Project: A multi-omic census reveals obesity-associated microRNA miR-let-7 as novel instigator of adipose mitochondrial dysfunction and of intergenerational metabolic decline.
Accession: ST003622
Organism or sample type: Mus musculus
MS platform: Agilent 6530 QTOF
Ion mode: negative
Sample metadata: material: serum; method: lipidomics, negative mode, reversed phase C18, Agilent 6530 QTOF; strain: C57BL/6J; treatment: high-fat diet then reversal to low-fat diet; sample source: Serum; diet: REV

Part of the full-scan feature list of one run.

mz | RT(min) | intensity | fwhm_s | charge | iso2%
710.426 | 3.54 | 1.4e3 | 8 | 1 | -
659.431 | 3.55 | 2.0e3 | 12 | 1 | -
321.001 | 3.55 | 1.2e3 | 31 | - | -
377.266 | 3.56 | 1.6e3 | 6 | - | -
277.186 | 3.56 | 1.3e3 | 6 | - | -
628.451 | 3.57 | 1.6e3 | 5 | - | -
639.415 | 3.57 | 1.4e3 | 5 | - | -
627.427 | 3.57 | 2.1e3 | 5 | - | -
738.458 | 3.58 | 2.0e3 | 8 | 1 | -
820.459 | 3.58 | 1.3e3 | 9 | 1 | -
234.975 | 3.58 | 1.1e3 | 23 | - | -
648.483 | 3.59 | 1.4e3 | 6 | 1 | -
423.151 | 3.61 | 1.1e3 | 7 | - | -
628.458 | 3.62 | 1.5e3 | 7 | - | -
254.220 | 3.62 | 1.2e3 | 18 | - | -
403.120 | 3.62 | 1.1e3 | 45 | - | -
702.480 | 3.62 | 1.1e3 | 8 | - | -
619.753 | 3.63 | 1.1e3 | 7 | - | -
121.031 | 3.64 | 1.4e3 | 32 | - | -
607.450 | 3.64 | 1.1e3 | 4 | - | -
701.482 | 3.65 | 2.4e3 | 8 | - | -
217.122 | 3.65 | 1.7e3 | 11 | - | -
423.312 | 3.66 | 2.1e3 | 5 | - | -
276.992 | 3.67 | 2.7e3 | 60 | - | -
225.008 | 3.67 | 1.5e3 | 15 | - | -
715.035 | 3.67 | 1.1e3 | 14 | - | -
403.002 | 3.68 | 1.1e3 | 55 | - | -
905.624 | 3.68 | 1.1e3 | 5 | 1 | -
317.282 | 3.69 | 1.2e3 | 3 | - | -
678.431 | 3.69 | 1.2e3 | 8 | - | -
677.433 | 3.70 | 2.1e3 | 5 | 1 | -
253.031 | 3.70 | 1.4e3 | 19 | - | -
643.417 | 3.70 | 1.1e3 | 7 | - | -
792.545 | 3.71 | 1.7e3 | 5 | 1 | -
179.057 | 3.71 | 1.1e3 | 5 | - | -
605.258 | 3.71 | 2.8e3 | 5 | 1 | -
753.522 | 3.71 | 2.0e3 | 4 | 1 | -
669.453 | 3.71 | 1.6e3 | 6 | - | -
283.033 | 3.71 | 1.4e3 | 8 | - | -
295.257 | 3.71 | 1.1e3 | 2 | - | -
1204.261 | 3.71 | 1.1e3 | 5 | - | -
523.256 | 3.72 | 3.0e3 | 5 | 1 | -
368.243 | 3.72 | 2.6e3 | 6 | - | -
381.239 | 3.72 | 2.3e3 | 5 | 1 | -
351.249 | 3.72 | 2.3e3 | 7 | - | -
769.263 | 3.72 | 1.6e3 | 6 | 1 | -
358.995 | 3.72 | 1.4e3 | 15 | - | -
851.267 | 3.72 | 1.4e3 | 6 | 1 | -
401.132 | 3.72 | 1.3e3 | 11 | - | -
379.249 | 3.72 | 1.2e3 | 4 | - | -
341.217 | 3.72 | 1.2e3 | 4 | - | -
433.253 | 3.72 | 1.2e3 | 5 | - | -
687.261 | 3.73 | 2.4e3 | 5 | 1 | -
693.279 | 3.73 | 2.4e3 | 7 | 1 | -
501.241 | 3.73 | 1.6e3 | 8 | 1 | -
831.504 | 3.73 | 1.4e3 | 10 | 1 | -
203.029 | 3.73 | 1.3e3 | 18 | - | -
835.535 | 3.73 | 1.2e3 | 4 | - | -
269.087 | 3.73 | 1.1e3 | 9 | - | -
155.003 | 3.74 | 1.6e3 | 13 | - | -
533.308 | 3.74 | 1.6e3 | 6 | - | -
395.277 | 3.74 | 1.5e3 | 5 | - | -
775.282 | 3.74 | 1.4e3 | 6 | 1 | -
612.465 | 3.75 | 3.2e3 | 8 | - | -
311.168 | 3.75 | 1.4e3 | 5 | - | -
297.269 | 3.76 | 1.2e3 | 2 | - | -
425.299 | 3.76 | 1.4e3 | 2 | - | -
195.083 | 3.76 | 1.3e3 | 17 | - | -
423.145 | 3.77 | 1.4e3 | 11 | - | -
113.070 | 3.78 | 2.6e3 | 16 | - | -
855.503 | 3.78 | 2.2e3 | 10 | 1 | -
359.000 | 3.78 | 1.3e3 | 15 | - | -
794.565 | 3.78 | 1.2e3 | 4 | - | -
398.300 | 3.79 | 1.7e3 | 3 | - | -
340.124 | 3.79 | 1.2e3 | 31 | - | -
146.973 | 3.79 | 1.1e3 | 9 | - | -
227.129 | 3.80 | 1.8e3 | 5 | - | -
778.515 | 3.81 | 1.9e3 | 5 | 1 | -
709.019 | 3.81 | 1.8e3 | 76 | - | -
727.508 | 3.81 | 1.1e3 | 5 | - | -
389.294 | 3.81 | 2.6e3 | 23 | - | -
792.576 | 3.81 | 1.9e3 | 5 | 1 | -
805.988 | 3.81 | 1.8e3 | 16 | 1 | -
154.999 | 3.81 | 1.4e3 | 4 | - | -
475.210 | 3.83 | 1.1e3 | 10 | - | -
673.448 | 3.85 | 1.8e3 | 7 | 1 | -
752.473 | 3.85 | 1.5e3 | 7 | - | -
724.441 | 3.86 | 1.3e3 | 8 | 1 | -
555.289 | 3.86 | 1.9e3 | 3 | 1 | -
657.358 | 3.90 | 1.1e3 | 5 | 1 | -
545.014 | 3.91 | 3.1e3 | 80 | - | -
807.503 | 3.91 | 2.5e3 | 6 | 1 | -
606.366 | 3.91 | 1.4e3 | 5 | - | -
155.003 | 3.91 | 1.4e3 | 8 | - | -
221.007 | 3.91 | 1.2e3 | 6 | - | -
858.524 | 3.91 | 1.3e3 | 5 | - | -
158.938 | 3.92 | 1.3e3 | 20 | - | -
160.975 | 3.92 | 1.2e3 | 42 | - | -
714.498 | 3.93 | 2.7e3 | 7 | 1 | 26
685.388 | 3.93 | 1.2e3 | 3 | - | -
221.000 | 3.93 | 1.2e3 | 6 | - | -
254.220 | 3.93 | 1.1e3 | 34 | - | -
791.020 | 3.94 | 1.1e3 | 49 | - | -
359.294 | 3.95 | 2.5e3 | 4 | - | -
738.506 | 3.95 | 2.2e3 | 9 | - | -
633.033 | 3.95 | 2.0e3 | 50 | - | -
621.000 | 3.95 | 1.6e3 | 77 | - | -
101.002 | 3.96 | 2.2e3 | 37 | - | -
762.509 | 3.96 | 1.7e3 | 7 | 1 | -
715.036 | 3.96 | 1.2e3 | 24 | - | -
475.215 | 3.96 | 1.1e3 | 4 | - | -
874.588 | 3.98 | 3.2e3 | 5 | 1 | 24
217.121 | 3.98 | 1.8e3 | 19 | - | -
291.006 | 3.98 | 1.6e3 | 8 | - | -
401.131 | 4.00 | 1.3e3 | 6 | - | -
219.002 | 4.00 | 1.1e3 | 4 | - | -
901.545 | 4.00 | 2.1e3 | 6 | - | -
358.996 | 4.00 | 1.3e3 | 13 | - | -
830.499 | 4.00 | 1.3e3 | 6 | - | -
815.550 | 4.01 | 1.2e3 | 6 | - | -
269.090 | 4.01 | 1.1e3 | 9 | - | -
388.032 | 4.01 | 1.1e3 | 5 | - | -
209.005 | 4.02 | 1.4e3 | 47 | - | -
335.034 | 4.02 | 1.3e3 | 18 | - | -
223.140 | 4.03 | 1.4e3 | 6 | - | -
902.549 | 4.03 | 1.3e3 | 6 | 1 | -
417.034 | 4.03 | 1.1e3 | 31 | - | -
655.424 | 4.04 | 1.9e3 | 6 | - | -
626.482 | 4.05 | 2.8e3 | 7 | 1 | 22
763.554 | 4.05 | 1.6e3 | 5 | - | -
233.028 | 4.05 | 1.6e3 | 24 | - | -
740.521 | 4.05 | 1.5e3 | 7 | - | -
455.016 | 4.05 | 1.1e3 | 5 | - | -
761.554 | 4.05 | 2.1e3 | 5 | - | -
101.004 | 4.05 | 2.0e3 | 5 | - | -
983.010 | 4.05 | 1.4e3 | 47 | - | -
195.085 | 4.05 | 1.4e3 | 7 | - | -
171.099 | 4.05 | 1.1e3 | 6 | - | -
666.470 | 4.06 | 3.1e3 | 6 | 1 | 20
997.528 | 4.07 | 1.5e3 | 5 | 1 | -
146.969 | 4.08 | 1.6e3 | 5 | - | -
1081.697 | 4.08 | 1.5e3 | 6 | 1 | -
283.033 | 4.08 | 1.3e3 | 20 | - | -
1079.529 | 4.09 | 1.1e3 | 5 | 1 | -
764.528 | 4.10 | 3.1e3 | 8 | 1 | 24
788.523 | 4.10 | 2.2e3 | 8 | 1 | -
423.149 | 4.10 | 1.6e3 | 11 | - | -
335.294 | 4.10 | 2.1e3 | 5 | - | -
423.141 | 4.10 | 1.9e3 | 15 | - | -
646.507 | 4.11 | 2.4e3 | 6 | - | -
397.332 | 4.11 | 1.6e3 | 6 | - | -
423.326 | 4.12 | 3.0e3 | 6 | 1 | -
499.171 | 4.12 | 2.9e3 | 78 | - | -
686.518 | 4.12 | 2.0e3 | 9 | 1 | -
644.490 | 4.12 | 1.3e3 | 25 | 1 | -
158.938 | 4.12 | 1.2e3 | 6 | - | -
421.155 | 4.13 | 3.0e3 | 37 | - | -
309.174 | 4.13 | 3.0e3 | 46 | 1 | -
1103.527 | 4.13 | 2.8e3 | 5 | 1 | -
1015.509 | 4.13 | 1.9e3 | 5 | - | -
1185.530 | 4.13 | 1.8e3 | 5 | 1 | -
1225.740 | 4.13 | 1.5e3 | 7 | 1 | -
745.504 | 4.13 | 1.3e3 | 6 | - | -
325.183 | 4.13 | 1.3e3 | 38 | - | -
1201.498 | 4.13 | 1.2e3 | 5 | - | -
381.232 | 4.13 | 1.2e3 | 13 | - | -
918.612 | 4.14 | 2.5e3 | 5 | 1 | 22
1037.491 | 4.14 | 2.2e3 | 6 | 1 | 26
1119.494 | 4.15 | 1.9e3 | 5 | 1 | -
441.254 | 4.15 | 1.6e3 | 11 | - | -
894.575 | 4.15 | 1.1e3 | 4 | 1 | 57
221.008 | 4.15 | 1.1e3 | 4 | - | -
389.288 | 4.15 | 1.5e3 | 3 | - | -
963.522 | 4.15 | 1.3e3 | 7 | 1 | -
397.331 | 4.16 | 2.1e3 | 36 | 1 | -
155.004 | 4.16 | 1.7e3 | 3 | - | -
253.031 | 4.16 | 1.5e3 | 23 | - | -
219.005 | 4.16 | 1.2e3 | 8 | - | -
684.484 | 4.17 | 3.0e3 | 7 | - | -
718.544 | 4.17 | 1.5e3 | 6 | 1 | -
430.157 | 4.17 | 1.5e3 | 25 | - | -
352.213 | 4.18 | 1.1e3 | 33 | - | -
1005.582 | 4.19 | 1.2e3 | 7 | - | -
917.551 | 4.19 | 1.2e3 | 6 | - | -
138.020 | 4.20 | 1.3e3 | 63 | - | -
378.097 | 4.20 | 1.1e3 | 4 | - | -
490.281 | 4.20 | 1.1e3 | 34 | - | -
942.540 | 4.20 | 1.7e3 | 10 | - | -
819.522 | 4.20 | 1.5e3 | 10 | - | -
321.006 | 4.21 | 1.1e3 | 12 | - | -
300.009 | 4.22 | 1.5e3 | 36 | - | -
462.366 | 4.22 | 1.3e3 | 7 | - | -
203.029 | 4.22 | 1.2e3 | 10 | - | -
999.581 | 4.22 | 1.1e3 | 5 | 1 | -
977.644 | 4.22 | 1.1e3 | 6 | 1 | -
461.362 | 4.23 | 2.1e3 | 8 | - | -
950.612 | 4.23 | 1.6e3 | 6 | 1 | -
422.131 | 4.24 | 2.3e3 | 5 | - | -
277.184 | 4.24 | 2.3e3 | 38 | - | -
155.000 | 4.24 | 1.8e3 | 6 | - | -
